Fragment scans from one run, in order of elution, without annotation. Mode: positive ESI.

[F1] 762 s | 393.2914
      idx       m/z Abundance
        1  149.0265       971
        2  150.0401       749
        3  391.1057       305
        4  391.3185       999

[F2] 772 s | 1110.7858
      idx       m/z Abundance
        1  158.9651        52
        2  294.9416        35
        3  430.9148       999
        4  431.9171        62
        5  566.8835       318
        6  567.9044        26
        7  702.8652       253
        8  703.8469        29
        9  838.8378       451
       10  839.8419        76
       11  840.8446        29
       12  974.8124        98
       13 1110.7996        27

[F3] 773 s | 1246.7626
      idx       m/z Abundance
        1  158.9676        32
        2  294.9447        53
        3  362.9217        38
        4  430.9119       999
        5  431.0441        64
        6  431.9086        70
        7  566.8909        52
        8  702.8654       286
        9  703.8613        53
       10  838.8358       222
       11  839.8486        35
       12  974.8073       361
       13  975.8124        55
       14  976.8153        26
       15 1110.7820        60

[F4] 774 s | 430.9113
      idx       m/z Abundance
        1   90.9650        74
        2  107.9854        53
        3  158.1353        61
        4  158.9617       999
        5  159.9622       135
        6  176.9768        85
        7  294.9486       237
        8  362.1828       116
        9  429.3176        76

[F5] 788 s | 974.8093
      idx       m/z Abundance
        1  158.9682        57
        2  430.9127       999
        3  431.9189       293
        4  432.9145       119
        5  566.8898        63
        6  702.8483        70
        7  839.8354        30

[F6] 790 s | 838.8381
      idx       m/z Abundance
        1  294.9376        28
        2  430.9127       999
        3  431.9185       222
        4  432.9204       109
        5  566.8911        43
        6  567.8870        22

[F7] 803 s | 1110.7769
      idx       m/z Abundance
        1  158.9638        65
        2  294.9407        57
        3  430.9138       999
        4  431.9187        81
        5  566.8886       292
        6  567.8922        31
        7  702.8691       242
        8  703.8797        26
        9  838.8361       508
       10  839.8600        25
       11  974.8061        51

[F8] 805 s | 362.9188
      idx       m/z Abundance
        1   84.9619       274
        2   90.9718       999
        3   98.0991       709
        4  158.9618       789
        5  295.1416       983
        6  297.1469       870
        7  346.2195       193
        8  360.2977       226

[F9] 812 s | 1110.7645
      idx       m/z Abundance
        1  158.9614       130
        2  294.9356        48
        3  430.9122       999
        4  431.9187        86
        5  432.9147        30
        6  566.8864       319
        7  567.8935        30
        8  702.8693       325
        9  703.8636        39
       10  838.8320       518
       11  839.8394        81
       12  974.7990        54

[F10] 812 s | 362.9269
      idx       m/z Abundance
        1   90.9710       833
        2   98.0911       685
        3  114.0489       259
        4  158.9491       481
        5  267.9449       111
        6  323.1947       777
        7  330.8483       370
        8  344.3479       999

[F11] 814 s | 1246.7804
      idx       m/z Abundance
        1  158.9606        53
        2  294.9307        55
        3  362.9238        35
        4  430.9139       999
        5  431.9169        76
        6  566.8874        53
        7  702.8623       341
        8  703.8758        31
        9  704.8577        31
       10  838.8393       343
       11  839.8417        50
       12  974.8070       465
       13  975.0637        26
       14  975.7936        53
       15 1110.7767        94

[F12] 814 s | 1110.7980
      idx       m/z Abundance
        1  158.9644        71
        2  294.9392        39
        3  430.9121       999
        4  431.9120        44
        5  566.8871       282
        6  567.8909        27
        7  702.8629       240
        8  703.8685        31
        9  838.8369       514
       10  839.8493        75
       11  974.8194        84

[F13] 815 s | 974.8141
      idx       m/z Abundance
        1  158.9621        55
        2  295.9476        22
        3  430.9117       999
        4  431.9190       173
        5  432.9170        51
        6  433.9025        33
        7  566.8900        61
        8  567.9106        30
        9  702.8455       110
       10  703.0846        50
       11  703.8755        43

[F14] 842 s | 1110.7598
      idx       m/z Abundance
        1  158.9617       135
        2  430.9116       999
        3  431.9161        72
        4  566.8892       319
        5  567.9108        21
        6  702.8633       227
        7  703.8860        27
        8  838.8361       472
        9  839.8291        73
       10  840.8505        24
       11  974.8115        52

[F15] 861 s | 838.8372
      idx       m/z Abundance
        1  158.9639       123
        2  294.9338        30
        3  430.9147       999
        4  431.9178       330
        5  432.9088        65
        6  566.8817        60

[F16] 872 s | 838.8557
      idx       m/z Abundance
        1  158.9713        42
        2  294.9635        20
        3  430.9137       999
        4  431.9115       284
        5  432.9171       121
        6  566.8837        43

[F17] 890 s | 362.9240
      idx       m/z Abundance
        1   48.0506       447
        2   90.9732       999
        3  158.9580       618
        4  361.2204       473

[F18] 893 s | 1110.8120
      idx       m/z Abundance
        1  158.9675        62
        2  294.9368        31
        3  430.9127       999
        4  431.9139        60
        5  566.8903       280
        6  702.8613       223
        7  703.8556        33
        8  838.8363       411
        9  839.8307        54
       10  974.7999        58

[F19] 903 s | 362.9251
      idx       m/z Abundance
        1   90.9691       163
        2   97.9542        68
        3   98.0993       158
        4  105.0431       203
        5  158.9626       999
        6  176.9924       131
        7  294.9415       362
        8  302.1508        72
        9  315.2372       194
       10  361.2112       181
       11  361.3249        72

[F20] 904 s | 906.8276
      idx       m/z Abundance
        1  133.0988       359
        2  283.0212       999
        3  356.8978       449
        4  363.9146       550
        5  417.3031       494
        6  430.9379       494
        7  443.2296       359
        8  448.1058       393
        9  502.3330       359
       10  503.3277       517
       11  511.7690       438
       12  536.2892       662
       13  541.3041       359
       14  560.2719       517
       15  706.7931       415
       16  737.4689       460
       17  738.5119       337
       18  796.5222       561

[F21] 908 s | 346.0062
      idx       m/z Abundance
        1   94.9770        98
        2   97.0726       414
        3   98.0801        70
        4  100.0914        72
        5  100.9501        84
        6  101.9607        80
        7  105.0240       113
        8  111.0947       125
        9  112.0974       571
       10  144.0034        74
       11  258.0262       313
       12  280.9004        94
       13  302.0166       999
       14  303.0179        78
       15  304.0163        78
       16  305.0179        78
       17  344.3673       107
       18  346.0032       121

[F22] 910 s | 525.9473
      idx       m/z Abundance
        1  144.0023        41
        2  273.9755        39
        3  279.0027       135
        4  301.9891       123
        5  305.9837        37
        6  343.9692        48
        7  345.9804       501
        8  377.9709        68
        9  385.2698        52
       10  388.0699        41
       11  389.9731       999
       12  390.9835       122
       13  407.9634        57
       14  409.9514        42
       15  480.9769        51
       16  481.9691        49
       17  497.8844        48
       18  524.2308        39

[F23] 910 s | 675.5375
      idx       m/z Abundance
        1  104.1021       260
        2  124.9975       547
        3  263.8231        50
        4  324.8654        69
        5  344.0421        65
        6  345.9830        77
        7  361.9808        79
        8  389.9601        63
        9  495.4088        81
       10  531.8995        85
       11  539.9256        77
       12  564.8910        67
       13  614.3324        55
       14  632.9876        97
       15  657.5125       105
       16  658.5312        54
       17  672.5646        50
       18  675.5321       999

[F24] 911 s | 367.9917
      idx       m/z Abundance
        1  113.9308        36
        2  184.0577        46
        3  251.9864        52
        4  264.9856       568
        5  265.9969        51
        6  266.9887        57
        7  280.0036       122
        8  281.9822        73
        9  282.9868        52
       10  284.0076        44
       11  298.0445        36
       12  321.0477        44
       13  322.0282        49
       14  324.0007       999
       15  325.0042       221
       16  333.0018        41
       17  348.9463        49
       18  351.1648        39

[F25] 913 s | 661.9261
      idx       m/z Abundance
        1  184.0656       155
        2  273.9593       131
        3  274.9701       191
        4  291.9757       253
        5  301.9820       170
        6  345.9845       203
        7  348.0642       152
        8  389.9737       999
        9  390.9788       382
       10  481.9635       248
       11  525.9402       978
       12  526.0958       173
       13  526.9495       310
       14  527.9461       140
       15  573.9877       149
       16  578.8506       149
       17  595.9308       143
       18  617.8227       143

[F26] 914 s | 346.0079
      idx       m/z Abundance
        1   95.0582        53
        2   97.0734       111
        3   99.0881        97
        4  111.1013        81
        5  112.0988       688
        6  113.1034        50
        7  119.9720        58
        8  128.0101        53
        9  128.9899        51
       10  130.9934        53
       11  146.9935        51
       12  153.0218        51
       13  172.0265        74
       14  258.0285       152
       15  288.0518        53
       16  300.0186        62
       17  302.0201       999
       18  303.0257        69

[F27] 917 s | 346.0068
      idx       m/z Abundance
        1   97.0727       274
        2   99.0816       139
        3   99.9884        86
        4  111.0957       108
        5  112.1008       999
        6  113.9543        89
        7  116.9453        55
        8  131.0109        87
        9  142.9536        53
       10  242.9655        53
       11  256.0222        63
       12  258.0249       452
       13  261.0177        63
       14  262.2073        76
       15  284.0253        81
       16  302.0119       960
       17  302.1223        71
       18  303.0051        86

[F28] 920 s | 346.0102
      idx       m/z Abundance
        1   95.0524        42
        2   96.0606        39
        3   97.0726        96
        4  111.0885       232
        5  112.0966       510
        6  113.1036       121
        7  114.9330        80
        8  115.9749        40
        9  128.9779        46
       10  257.2553        41
       11  258.0240       194
       12  284.1689        45
       13  287.8578        44
       14  299.0570        41
       15  302.0173       999
       16  303.0170       150
       17  327.2055        48
       18  346.0067        74

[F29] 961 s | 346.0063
      idx       m/z Abundance
        1   97.0686       287
        2   97.9693        99
        3   98.0766       110
        4   99.0886       165
        5  102.9588        83
        6  111.9646        87
        7  112.0967       487
        8  121.0727        73
        9  125.9829       195
       10  127.9648        76
       11  169.0347        69
       12  172.0435        83
       13  214.0321       106
       14  258.0451       172
       15  302.0160       999
       16  303.0092       193
       17  305.0432        80
       18  316.8400        94

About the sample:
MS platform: micrOTOF-Q II
Run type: blank
Project: Study on the metabolomics and lipidomics approach of cells infected by SARS-CoV-2 virus
Tags: mass spectrometry, metabolomics, lipidomics, SARS-CoV-2
